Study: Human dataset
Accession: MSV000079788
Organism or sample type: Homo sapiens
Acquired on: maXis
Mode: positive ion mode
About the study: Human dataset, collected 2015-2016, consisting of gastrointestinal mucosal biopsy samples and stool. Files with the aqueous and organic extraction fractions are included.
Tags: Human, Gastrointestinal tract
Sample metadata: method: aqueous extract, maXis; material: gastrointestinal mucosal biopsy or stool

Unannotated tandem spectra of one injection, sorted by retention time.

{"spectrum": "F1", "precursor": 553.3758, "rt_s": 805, "peaks": {"313.1731": 100, "553.3776": 76, "314.1779": 23, "282.2725": 19, "236.2314": 12, "315.1705": 12, "264.2621": 11, "260.9377": 8, "270.2605": 8, "132.0751": 7}}

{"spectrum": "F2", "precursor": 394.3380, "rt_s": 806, "peaks": {"394.3376": 100, "134.0934": 19, "323.2522": 4, "322.2440": 2, "135.0964": 2, "106.0619": 1, "324.2554": 1}}

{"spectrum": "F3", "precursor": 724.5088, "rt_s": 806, "peaks": {"361.2646": 100, "364.2524": 34, "362.2677": 30, "266.2747": 19, "109.0996": 14, "203.1754": 14, "119.0827": 13, "121.0989": 12, "105.0650": 10, "149.1276": 10}}

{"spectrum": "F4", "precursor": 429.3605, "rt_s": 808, "peaks": {"165.0859": 100, "177.0856": 32, "163.1052": 27, "175.1069": 24, "149.0917": 24, "191.0987": 24, "174.9847": 22, "137.0962": 20, "151.0712": 20, "427.3264": 18}}

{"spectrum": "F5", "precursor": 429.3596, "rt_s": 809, "peaks": {"165.0861": 100, "163.1079": 27, "149.0920": 26, "205.1164": 15, "219.1318": 12, "289.2128": 11, "175.1073": 11, "91.0515": 10, "191.1025": 10, "303.2291": 9}}

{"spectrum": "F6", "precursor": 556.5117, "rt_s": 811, "peaks": {"264.2597": 100, "538.5045": 29, "300.2801": 24, "265.2626": 23, "252.2605": 19, "282.2690": 17, "554.5233": 14, "539.5090": 13, "311.1889": 12, "488.5176": 11}}

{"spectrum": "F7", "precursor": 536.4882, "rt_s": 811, "peaks": {"262.2452": 100, "264.2619": 56, "263.2477": 42, "250.2459": 31, "280.2564": 21, "265.2639": 13, "282.2713": 13, "252.2574": 10, "236.2317": 8, "520.4900": 8}}

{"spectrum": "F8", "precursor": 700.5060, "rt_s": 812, "peaks": {"337.2644": 100, "338.2677": 31, "364.2513": 25, "279.2615": 16, "311.2549": 13, "121.0982": 13, "698.4612": 13, "559.4955": 12, "179.1365": 12, "184.0676": 12}}

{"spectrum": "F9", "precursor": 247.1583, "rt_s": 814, "peaks": {"124.0822": 100, "148.0830": 33, "125.0875": 18, "149.0863": 15, "165.1084": 11, "158.0550": 11, "107.0538": 11, "150.0669": 10, "141.9754": 10, "163.9924": 9}}

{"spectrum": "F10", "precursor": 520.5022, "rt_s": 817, "peaks": {"264.2654": 100, "250.2504": 100, "282.2763": 20, "265.2660": 20, "252.2662": 11, "135.1199": 9, "381.2874": 8, "112.0474": 8, "482.0145": 8, "291.2258": 8}}

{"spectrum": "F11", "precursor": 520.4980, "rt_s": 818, "peaks": {"264.2639": 100, "250.2478": 57, "265.2672": 27, "282.2698": 27, "252.2633": 20, "238.2505": 13, "283.2812": 11, "256.2618": 10, "250.2853": 9, "268.2585": 8}}

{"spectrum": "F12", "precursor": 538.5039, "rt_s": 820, "peaks": {"264.2607": 100, "265.2639": 22, "282.2702": 16, "252.2611": 11, "283.2742": 4, "520.4916": 4, "253.2647": 3, "256.2558": 2}}

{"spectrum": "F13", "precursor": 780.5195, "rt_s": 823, "peaks": {"184.0664": 100, "780.5158": 17, "597.4577": 16, "146.9766": 14, "722.4505": 14, "575.4764": 12, "721.4404": 11, "598.4576": 11, "386.2590": 9, "124.9948": 6}}

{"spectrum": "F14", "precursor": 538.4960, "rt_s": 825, "peaks": {"264.2577": 100, "265.2606": 18, "282.2669": 15, "252.2576": 11, "283.2696": 4, "520.4863": 3, "256.2531": 3, "284.2802": 2}}

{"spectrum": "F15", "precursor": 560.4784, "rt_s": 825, "peaks": {"560.4760": 100, "306.9771": 10, "310.8235": 10, "262.2334": 9, "313.1512": 9, "347.1848": 8, "248.2032": 8, "282.9421": 8, "273.1055": 7, "528.4943": 7}}

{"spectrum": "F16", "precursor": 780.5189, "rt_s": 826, "peaks": {"184.0664": 100, "597.4542": 32, "146.9761": 27, "721.4494": 23, "780.5169": 23, "722.4529": 9, "453.9877": 8, "95.0806": 8, "88.9438": 8, "104.1013": 8}}

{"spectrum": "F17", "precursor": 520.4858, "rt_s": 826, "peaks": {"264.2562": 100, "265.2596": 31, "282.2655": 18, "252.2571": 13, "266.2575": 5, "256.2539": 4, "283.2677": 4, "222.1944": 3, "265.3039": 2, "95.0804": 2}}

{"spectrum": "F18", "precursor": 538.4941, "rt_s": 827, "peaks": {"264.2572": 100, "265.2599": 20, "282.2662": 16, "252.2568": 11, "283.2694": 3, "520.4868": 2, "256.2510": 2}}

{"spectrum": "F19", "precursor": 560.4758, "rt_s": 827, "peaks": {"560.4767": 100, "503.3157": 11, "181.1132": 10, "62.9519": 9, "209.7774": 8, "269.1218": 8, "264.2010": 8, "201.8559": 8, "158.9686": 8, "184.8560": 7}}

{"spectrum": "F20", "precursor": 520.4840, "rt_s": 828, "peaks": {"264.2554": 100, "265.2595": 24, "282.2648": 15, "252.2569": 9, "283.2641": 5, "256.2487": 3, "266.2591": 3, "520.4822": 3, "257.2506": 3, "264.1161": 3}}

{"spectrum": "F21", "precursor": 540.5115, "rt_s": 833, "peaks": {"264.2571": 100, "265.2602": 24, "282.2670": 22, "522.5005": 14, "284.2815": 13, "252.2570": 11, "256.2513": 10, "266.2704": 9, "523.5033": 8, "283.2708": 3}}

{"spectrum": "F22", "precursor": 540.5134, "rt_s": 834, "peaks": {"264.2579": 100, "522.5040": 46, "284.2840": 40, "266.2731": 29, "256.2533": 21, "265.2610": 21, "523.5078": 16, "282.2684": 14, "252.2591": 13, "285.2864": 8}}

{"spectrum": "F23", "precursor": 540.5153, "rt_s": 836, "peaks": {"522.5042": 100, "284.2844": 86, "264.2589": 80, "266.2733": 73, "256.2538": 64, "523.5094": 45, "285.2860": 20, "265.2610": 19, "302.2922": 16, "282.2671": 14}}

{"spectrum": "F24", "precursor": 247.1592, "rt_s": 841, "peaks": {"124.0820": 100, "148.0816": 34, "125.0845": 17, "189.1067": 16, "174.0855": 12, "149.0865": 12, "131.0616": 11, "160.0301": 10, "107.0543": 10, "192.0951": 10}}

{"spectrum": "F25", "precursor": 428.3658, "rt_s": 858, "peaks": {"428.3656": 100, "325.2394": 7, "176.0596": 7, "374.3020": 6, "372.8267": 6, "317.1919": 6, "177.0844": 6, "244.1494": 6, "413.3528": 6, "425.4270": 5}}

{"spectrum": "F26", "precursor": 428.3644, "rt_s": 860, "peaks": {"428.3643": 100, "158.9575": 22, "165.0809": 16, "163.1038": 14, "242.8279": 11, "133.0597": 11, "70.0086": 10, "190.8861": 10, "411.2183": 10, "170.0947": 9}}

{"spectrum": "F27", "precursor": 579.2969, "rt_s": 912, "peaks": {"579.2993": 100, "318.0564": 15, "269.0650": 15, "285.8023": 15, "170.0401": 12, "156.9486": 12, "214.0628": 11, "255.0341": 11, "304.1320": 11, "184.9628": 11}}

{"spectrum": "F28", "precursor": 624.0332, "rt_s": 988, "peaks": {"622.0287": 100, "540.0054": 13, "477.9880": 5, "558.0160": 4, "475.9912": 3, "455.9858": 3, "413.9760": 3, "393.9685": 2, "624.0330": 2, "331.9532": 2}}

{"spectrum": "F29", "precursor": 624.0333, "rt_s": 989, "peaks": {"622.0286": 100, "540.0050": 13, "477.9869": 5, "558.0140": 4, "393.9697": 3, "475.9926": 3, "455.9851": 2, "624.0316": 2, "415.9715": 2}}

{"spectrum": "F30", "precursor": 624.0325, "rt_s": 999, "peaks": {"622.0287": 100, "540.0050": 12, "477.9883": 5, "558.0153": 3, "475.9928": 3, "393.9696": 3, "455.9851": 3, "624.0307": 3, "413.9740": 2, "331.9520": 2}}

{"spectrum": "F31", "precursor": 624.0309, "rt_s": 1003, "peaks": {"622.0284": 100, "540.0047": 13, "477.9879": 5, "558.0137": 4, "475.9918": 4, "393.9683": 3, "455.9843": 2, "413.9752": 2, "624.0299": 2, "331.9515": 2}}

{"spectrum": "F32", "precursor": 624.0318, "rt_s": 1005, "peaks": {"622.0283": 100, "540.0045": 12, "477.9871": 5, "558.0148": 4, "393.9695": 3, "455.9862": 3, "475.9924": 3, "413.9757": 2, "541.0066": 2, "624.0327": 2}}

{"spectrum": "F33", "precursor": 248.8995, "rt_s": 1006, "peaks": {"115.9591": 100, "203.9386": 28, "218.8649": 24, "180.9093": 22, "156.8888": 22, "174.8993": 21, "133.9679": 20, "205.9172": 18, "128.8716": 17, "185.9218": 17}}

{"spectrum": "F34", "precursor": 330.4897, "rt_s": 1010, "peaks": {"190.8707": 100, "208.8796": 77, "172.8627": 71, "246.8626": 64, "226.8929": 63, "200.8671": 45, "264.8712": 29, "218.8649": 27, "254.8848": 25, "201.8632": 21}}
